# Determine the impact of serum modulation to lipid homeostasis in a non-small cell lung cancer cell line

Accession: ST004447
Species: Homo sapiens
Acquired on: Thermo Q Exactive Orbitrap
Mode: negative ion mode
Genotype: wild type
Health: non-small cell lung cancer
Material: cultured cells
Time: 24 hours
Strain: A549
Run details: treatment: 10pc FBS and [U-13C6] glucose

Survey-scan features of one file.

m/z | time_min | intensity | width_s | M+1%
813.623 | 19.32 | 4.1e5 | 8 | -
861.641 | 19.33 | 1.8e6 | 10 | 47
819.643 | 19.33 | 1.1e6 | 8 | 47
815.629 | 19.33 | 6.6e5 | 9 | 60
814.625 | 19.33 | 4.0e5 | 9 | -
827.670 | 19.33 | 3.7e5 | 8 | 55
846.661 | 19.34 | 1.5e6 | 11 | -
803.634 | 19.35 | 4.9e5 | 11 | 43
832.614 | 19.36 | 1.2e7 | 11 | 50
835.624 | 19.36 | 9.5e6 | 11 | 49
843.651 | 19.36 | 2.2e6 | 11 | 81
847.665 | 19.36 | 2.1e6 | 11 | 50
842.648 | 19.36 | 1.6e6 | 11 | -
841.645 | 19.36 | 1.6e6 | 12 | -
900.603 | 19.36 | 8.3e5 | 11 | 55
903.613 | 19.36 | 6.9e5 | 10 | 48
822.585 | 19.36 | 5.4e5 | 11 | -
845.658 | 19.37 | 2.5e6 | 11 | -
840.641 | 19.37 | 1.4e6 | 10 | -
851.678 | 19.37 | 6.1e5 | 11 | 43
718.544 | 19.37 | 5.9e5 | 6 | 39
773.586 | 19.38 | 9.8e5 | 7 | 46
825.595 | 19.38 | 4.1e5 | 13 | 57
770.576 | 19.39 | 1.3e6 | 8 | 45
855.668 | 19.41 | 2.1e6 | 11 | 51
763.624 | 19.41 | 4.5e5 | 7 | 42
640.127 | 19.41 | 3.6e5 | 1014 | -
859.681 | 19.41 | 3.2e5 | 11 | 42
744.560 | 19.42 | 2.4e7 | 6 | 47
747.570 | 19.42 | 1.1e7 | 6 | 45
759.611 | 19.42 | 1.6e6 | 6 | 42
754.594 | 19.42 | 1.4e6 | 6 | -
823.588 | 19.42 | 2.9e5 | 12 | 68
755.597 | 19.42 | 1.9e6 | 6 | 74
812.549 | 19.42 | 1.6e6 | 7 | 51
815.559 | 19.42 | 7.8e5 | 6 | 44
779.575 | 19.42 | 3.4e5 | 6 | -
802.520 | 19.42 | 3.1e5 | 8 | 43
753.590 | 19.43 | 1.3e6 | 7 | -
752.587 | 19.43 | 1.2e6 | 7 | -
776.566 | 19.43 | 5.9e5 | 8 | -
752.566 | 19.46 | 2.2e6 | 8 | 41
755.576 | 19.46 | 8.2e5 | 8 | 51
777.570 | 19.46 | 2.9e5 | 8 | -
714.549 | 19.48 | 8.1e5 | 7 | 43
717.559 | 19.49 | 2.9e5 | 8 | 45
794.577 | 19.52 | 6.8e5 | 6 | 48
778.582 | 19.66 | 6.9e5 | 7 | 46
781.592 | 19.66 | 4.7e5 | 7 | 41
752.567 | 19.68 | 1.4e6 | 7 | 46
755.577 | 19.69 | 6.2e5 | 6 | 40
609.561 | 19.70 | 9.6e5 | 7 | 40
599.531 | 19.70 | 3.8e5 | 8 | 42
843.669 | 19.71 | 7.8e5 | 10 | 52
873.679 | 19.71 | 3.0e5 | 10 | 55
796.593 | 19.78 | 3.8e5 | 7 | 50
731.575 | 19.84 | 2.4e6 | 7 | 41
796.554 | 19.84 | 6.0e5 | 7 | 45
741.609 | 19.84 | 3.2e5 | 7 | 43
739.602 | 19.84 | 2.8e5 | 7 | 58
728.565 | 19.85 | 6.9e6 | 7 | 48
816.620 | 19.89 | 1.0e6 | 13 | 47
778.582 | 19.92 | 1.1e6 | 7 | 42
844.659 | 19.94 | 5.8e5 | 5 | 60
850.680 | 19.95 | 3.5e5 | 5 | 43
671.636 | 20.00 | 3.7e6 | 6 | 44
661.607 | 20.00 | 1.4e6 | 5 | 38
688.627 | 20.00 | 4.1e5 | 6 | 40
874.674 | 20.02 | 3.1e5 | 12 | 50
915.642 | 20.03 | 3.2e5 | 11 | 51
869.723 | 20.04 | 7.7e5 | 9 | 46
797.661 | 20.04 | 3.4e5 | 9 | -
873.737 | 20.04 | 3.3e5 | 10 | 45
857.684 | 20.05 | 1.6e7 | 11 | 55
861.697 | 20.05 | 2.2e6 | 9 | 47
925.672 | 20.05 | 1.6e6 | 10 | 50
866.740 | 20.05 | 1.3e6 | 10 | 50
847.655 | 20.05 | 1.0e6 | 11 | 52
865.710 | 20.05 | 8.8e5 | 10 | 49
818.635 | 20.05 | 7.0e5 | 13 | 51
876.697 | 20.11 | 3.0e5 | 7 | 56
798.609 | 20.14 | 3.2e5 | 13 | 48
772.592 | 20.15 | 3.6e5 | 11 | 50
835.680 | 20.18 | 4.5e5 | 12 | 44
831.667 | 20.19 | 4.2e6 | 11 | 52
780.598 | 20.20 | 3.0e5 | 7 | 49
899.656 | 20.21 | 4.3e5 | 11 | 52
821.641 | 20.21 | 3.2e5 | 20 | 52
822.609 | 20.25 | 3.3e5 | 7 | 46
864.694 | 20.30 | 3.4e5 | 5 | -
860.702 | 20.37 | 9.8e5 | 11 | -
637.592 | 20.45 | 8.5e5 | 7 | 43
871.700 | 20.45 | 3.3e5 | 13 | -
627.564 | 20.46 | 3.5e5 | 7 | 37
879.152 | 20.50 | 4.3e5 | 163 | -
1071.194 | 20.51 | 4.5e5 | 182 | -
834.686 | 20.51 | 3.1e5 | 11 | -
756.597 | 20.54 | 3.5e5 | 9 | 48
943.167 | 20.55 | 4.8e5 | 162 | -
815.138 | 20.56 | 3.7e5 | 158 | 40
